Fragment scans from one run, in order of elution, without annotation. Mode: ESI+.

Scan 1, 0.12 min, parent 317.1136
MZ  INTENSITY
59.060  8
128.946  4
190.942  4
250.964  8
256.949  10
274.960  62
292.971  100
299.169  6
300.145  5
300.244  6

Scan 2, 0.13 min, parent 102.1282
MZ  INTENSITY
60.044  100
60.080  31

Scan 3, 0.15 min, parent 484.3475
MZ  INTENSITY
149.023  100
205.089  16
279.111  8
279.165  8
409.276  20
409.295  17
426.264  22
426.303  54
467.311  12
467.330  7

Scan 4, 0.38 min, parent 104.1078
MZ  INTENSITY
58.065  62
59.072  6
60.081  100

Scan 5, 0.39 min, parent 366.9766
MZ  INTENSITY
112.896  94
114.894  13
120.966  9
136.939  9
201.933  100
202.969  26
268.831  80
284.972  33
292.876  11
366.974  11

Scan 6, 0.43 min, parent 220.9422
MZ  INTENSITY
122.925  3
136.940  54
138.939  100
201.938  5
218.943  40
218.984  4
220.942  12

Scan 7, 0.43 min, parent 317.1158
MZ  INTENSITY
136.940  100
218.943  67
234.918  23
295.013  9
300.945  7
301.140  9
317.116  57

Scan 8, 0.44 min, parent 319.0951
MZ  INTENSITY
136.941  15
138.938  23
218.943  26
220.901  1
220.942  10
234.917  9
236.914  5
316.922  10
317.116  29
319.096  100

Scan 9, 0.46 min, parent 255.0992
MZ  INTENSITY
83.051  32
109.103  37
112.893  100
119.088  64
123.079  85
125.019  53
131.084  40
149.135  43
153.129  44
237.201  36

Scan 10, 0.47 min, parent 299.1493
MZ  INTENSITY
69.035  5
129.055  8
135.080  32
136.085  5
147.067  5
165.075  9
255.102  4
267.100  15
267.155  4
277.083  100

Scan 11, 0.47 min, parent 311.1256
MZ  INTENSITY
114.895  9
135.080  18
165.073  8
209.117  9
237.112  15
267.100  12
277.084  100
299.119  42
299.157  11
311.126  83

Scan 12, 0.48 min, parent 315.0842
MZ  INTENSITY
59.063  19
209.117  22
237.111  19
267.099  20
277.085  100
299.121  51
311.127  98
311.164  32
311.187  19
315.088  94

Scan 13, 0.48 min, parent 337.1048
MZ  INTENSITY
59.062  20
277.087  47
311.125  61
311.171  18
315.087  70
315.172  19
327.083  17
327.121  100
327.153  45
337.104  96

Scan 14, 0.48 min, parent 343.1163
MZ  INTENSITY
261.110  14
277.084  29
311.134  23
315.085  51
327.129  94
327.160  46
337.104  100
337.142  25
337.166  22
343.115  70

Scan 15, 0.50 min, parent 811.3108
MZ  INTENSITY
425.136  100
453.167  28
469.162  9
811.310  11

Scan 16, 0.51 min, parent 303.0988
MZ  INTENSITY
135.080  78
138.939  17
147.065  13
149.024  17
150.026  27
151.027  33
163.076  82
239.133  19
281.137  100
281.172  17

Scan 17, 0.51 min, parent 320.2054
MZ  INTENSITY
135.081  18
149.023  15
150.026  12
151.026  13
163.075  39
239.138  12
281.108  13
281.140  79
281.177  14
303.111  100

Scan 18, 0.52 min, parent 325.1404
MZ  INTENSITY
135.079  13
163.076  25
239.129  16
281.115  21
281.138  37
281.160  23
303.111  100
320.106  30
320.142  15
325.141  88

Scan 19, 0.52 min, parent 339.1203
MZ  INTENSITY
281.117  25
281.143  49
281.179  20
303.100  41
320.100  36
325.112  37
325.143  100
325.198  36
325.247  87
339.125  52

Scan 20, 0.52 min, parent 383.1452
MZ  INTENSITY
136.940  31
301.144  25
303.107  60
325.139  100
325.196  22
325.242  85
339.130  96
339.164  34
339.190  31
383.143  38

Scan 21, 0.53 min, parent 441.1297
MZ  INTENSITY
303.102  38
325.131  30
325.245  32
339.138  33
383.156  27
383.204  30
383.331  100
385.114  27
385.160  85
385.200  50

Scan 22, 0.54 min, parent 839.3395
MZ  INTENSITY
425.137  36
453.168  100
839.342  21

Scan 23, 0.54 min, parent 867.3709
MZ  INTENSITY
451.731  6
453.168  100
454.060  21
454.251  6
454.396  28
454.723  32
454.884  17
455.065  11
867.373  31

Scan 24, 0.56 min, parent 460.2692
MZ  INTENSITY
119.085  37
133.064  64
135.080  12
279.122  18
297.133  100
415.210  31
431.204  40
445.235  16
448.241  9
460.269  45

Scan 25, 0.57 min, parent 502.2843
MZ  INTENSITY
88.113  100
415.211  3
460.269  3
473.266  56
485.183  3
485.259  3
488.301  17

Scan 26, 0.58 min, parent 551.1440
MZ  INTENSITY
453.167  100
473.264  9
488.303  2
502.316  47
551.140  8

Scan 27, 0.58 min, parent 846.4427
MZ  INTENSITY
119.085  15
135.080  6
281.138  17
295.117  5
397.201  5
413.896  3
415.211  100
432.238  61
453.169  3
846.442  42

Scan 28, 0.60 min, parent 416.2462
MZ  INTENSITY
117.070  2
119.086  100
120.089  47
133.065  3
135.081  10
136.084  5
282.142  3

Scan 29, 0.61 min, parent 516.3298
MZ  INTENSITY
102.129  31
437.195  36
438.199  100
516.334  39

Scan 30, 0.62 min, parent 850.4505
MZ  INTENSITY
416.213  37
417.219  47
418.221  34
433.240  20
434.242  28
435.247  22
437.194  32
438.196  91
516.331  100
850.456  31

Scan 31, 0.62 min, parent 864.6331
MZ  INTENSITY
415.210  51
416.217  80
417.219  100
418.221  73
433.242  50
434.245  55
437.196  35
438.196  68
516.333  82
850.462  78

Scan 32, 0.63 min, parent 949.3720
MZ  INTENSITY
415.213  13
416.214  18
417.220  17
418.222  14
453.169  100
516.334  16
535.169  34
850.451  18
889.357  11
949.373  23

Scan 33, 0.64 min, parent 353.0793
MZ  INTENSITY
135.114  6
149.091  6
151.093  4
179.146  4
221.148  5
235.209  10
239.156  5
253.170  4
271.225  34
353.077  100

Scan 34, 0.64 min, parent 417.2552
MZ  INTENSITY
119.086  100
120.089  71
121.092  21
133.065  3
135.081  12
136.084  8
137.086  3
283.144  3
353.080  8
397.200  18

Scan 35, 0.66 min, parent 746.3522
MZ  INTENSITY
119.086  11
135.080  4
281.138  4
415.212  51
432.239  26
437.192  44
453.167  100
459.179  2
519.196  6
519.328  22

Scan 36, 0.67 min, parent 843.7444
MZ  INTENSITY
119.087  3
281.139  7
332.147  2
415.210  100
432.238  32
437.192  23
453.168  61
519.196  4
519.331  12
746.342  4

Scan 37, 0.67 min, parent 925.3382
MZ  INTENSITY
415.213  49
432.242  18
437.193  21
453.166  100
454.182  2
511.124  48
511.201  3
519.332  8
843.514  16
925.331  30

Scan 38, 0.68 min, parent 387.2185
MZ  INTENSITY
105.070  3
133.066  2
175.015  45
227.047  3
231.078  6
275.068  11
331.131  100

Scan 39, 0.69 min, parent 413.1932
MZ  INTENSITY
119.086  3
133.065  8
175.015  33
227.046  3
231.078  5
275.069  10
279.129  3
331.131  94
387.193  100
413.197  7

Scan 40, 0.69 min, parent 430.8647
MZ  INTENSITY
119.088  8
133.064  51
175.015  16
275.073  8
279.121  8
297.137  11
331.132  89
387.194  100
413.194  17
413.310  6

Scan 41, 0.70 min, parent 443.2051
MZ  INTENSITY
119.085  53
133.065  32
231.080  7
279.128  15
297.136  25
331.132  81
387.195  100
413.192  20
415.217  7
431.216  8

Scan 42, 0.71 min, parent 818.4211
MZ  INTENSITY
119.086  11
331.132  8
387.194  73
404.220  22
415.212  100
432.238  56
453.161  9
471.170  7
513.180  46
818.426  40

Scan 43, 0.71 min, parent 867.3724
MZ  INTENSITY
451.731  6
453.168  100
454.059  21
454.255  8
454.396  29
454.724  26
454.885  13
455.065  12
867.373  35

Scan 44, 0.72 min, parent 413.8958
MZ  INTENSITY
119.087  73
133.064  100
134.065  34
135.080  33
156.096  5
157.103  11
161.094  11
179.035  15
263.120  45
263.188  14

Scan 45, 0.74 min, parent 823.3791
MZ  INTENSITY
274.274  3
409.174  11
415.212  2
437.194  100
443.209  2
453.170  2
455.167  2
460.270  3
823.381  45

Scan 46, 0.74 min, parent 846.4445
MZ  INTENSITY
119.085  14
135.080  6
281.138  17
295.118  4
397.202  5
415.211  100
432.238  45
437.193  3
823.383  3
846.442  32

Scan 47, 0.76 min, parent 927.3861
MZ  INTENSITY
437.192  63
453.164  34
471.170  5
485.167  43
513.118  7
513.178  100
851.397  5
867.362  44
899.375  14
927.382  61

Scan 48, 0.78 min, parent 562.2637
MZ  INTENSITY
119.085  3
148.059  4
415.209  14
437.193  35
457.227  4
472.759  3
473.264  82
474.269  100

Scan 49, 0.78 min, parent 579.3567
MZ  INTENSITY
148.061  3
301.144  5
415.212  13
437.196  33
457.227  3
473.263  87
474.269  100
475.150  16
519.194  3
562.265  2

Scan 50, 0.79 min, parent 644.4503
MZ  INTENSITY
230.247  100
415.216  2
437.195  5
473.266  12
474.268  15
475.152  6
579.352  34
644.452  29

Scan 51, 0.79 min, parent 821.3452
MZ  INTENSITY
230.248  52
407.139  16
407.180  14
435.161  3
437.194  21
453.168  100
473.265  5
474.270  5
579.351  12
644.456  21

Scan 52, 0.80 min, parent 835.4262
MZ  INTENSITY
230.249  4
407.139  10
407.181  10
421.220  100
437.193  34
439.229  5
453.169  72
644.456  8
821.365  15
835.427  56

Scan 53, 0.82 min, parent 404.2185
MZ  INTENSITY
133.064  4
175.015  18
275.069  5
290.270  16
313.121  14
331.130  56
369.185  11
387.194  100
397.202  30
404.220  6

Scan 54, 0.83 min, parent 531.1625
MZ  INTENSITY
331.132  16
387.194  11
395.103  20
433.155  12
451.164  68
453.166  67
489.122  9
493.211  66
510.241  12
531.168  100

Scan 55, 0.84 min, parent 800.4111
MZ  INTENSITY
119.085  14
369.183  58
386.210  40
415.211  100
432.237  35
451.165  16
453.168  19
493.213  20
531.166  84
800.414  31

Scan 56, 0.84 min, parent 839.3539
MZ  INTENSITY
369.181  45
386.209  20
415.212  75
425.150  50
432.236  18
453.168  100
455.171  16
531.166  24
800.416  23
839.357  29

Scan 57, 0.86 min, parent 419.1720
MZ  INTENSITY
119.087  16
120.089  14
133.065  100
191.181  11
212.239  25
263.130  20
274.275  48
279.123  49
413.196  46
413.304  16

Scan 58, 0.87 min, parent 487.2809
MZ  INTENSITY
59.063  6
274.280  3
409.316  3
418.221  15
419.184  7
426.344  3
429.214  3
429.235  7
435.159  100
487.285  16

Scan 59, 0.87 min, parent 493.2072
MZ  INTENSITY
331.135  6
369.184  4
395.104  6
418.220  10
419.185  6
429.221  10
435.157  100
451.162  14
487.278  26
487.338  3

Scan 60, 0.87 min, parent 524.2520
MZ  INTENSITY
331.131  10
377.092  5
387.195  7
395.105  17
433.156  7
435.157  28
451.166  100
487.282  8
493.219  8
507.227  7

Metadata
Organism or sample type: Mus musculus
Sample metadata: material: retinal tissue; time: 1 year old; genotype: wild type
Title: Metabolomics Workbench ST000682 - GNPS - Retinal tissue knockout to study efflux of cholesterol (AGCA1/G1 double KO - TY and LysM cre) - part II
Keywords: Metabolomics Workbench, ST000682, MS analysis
